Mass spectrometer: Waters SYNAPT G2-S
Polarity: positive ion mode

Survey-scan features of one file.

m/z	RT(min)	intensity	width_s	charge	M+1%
285.074	4.15	3.4e2	64	-	-
431.130	4.21	1.4e3	28	-	-
423.125	4.21	1.2e3	48	-	-
171.100	4.21	7.5e2	45	-	-
523.252	4.21	7.3e2	35	-	-
459.122	4.21	5.6e2	32	-	-
339.142	4.21	4.1e2	32	-	-
453.170	4.21	3.4e2	79	-	-
248.093	4.21	3.3e2	25	-	-
279.120	4.29	5.5e2	33	-	-
309.936	4.29	5.0e2	124	-	-
156.042	4.29	4.7e2	124	-	-
207.137	4.29	4.5e2	28	-	-
433.144	4.29	2.9e2	36	-	-
167.106	4.35	1.5e3	28	-	-
215.128	4.35	1.4e3	20	-	-
318.227	4.35	7.8e2	15	-	-
414.143	4.35	5.4e2	15	-	-
187.075	4.35	3.0e2	72	-	-
149.096	4.41	1.8e3	20	-	-
345.146	4.41	1.4e3	16	-	-
103.054	4.41	1.3e3	20	-	-
199.148	4.41	1.3e3	28	-	-
205.086	4.41	1.1e3	12	-	-
157.101	4.41	6.6e2	32	-	-
146.060	4.41	6.1e2	20	-	-
237.110	4.41	6.0e2	20	-	-
317.098	4.41	5.2e2	40	-	-
297.071	4.41	4.1e2	33	-	-
255.100	4.41	3.8e2	36	-	-
152.061	4.41	3.4e2	36	-	-
247.131	4.49	1.5e3	28	-	-
409.181	4.49	1.2e3	51	-	-
203.069	4.49	8.5e2	20	-	-
229.154	4.49	7.6e2	28	-	-
257.115	4.49	3.8e2	60	-	-
177.127	4.54	1.7e3	21	-	-
301.160	4.54	1.3e3	20	-	-
275.124	4.54	1.1e3	60	-	-
235.132	4.54	1.0e3	40	-	-
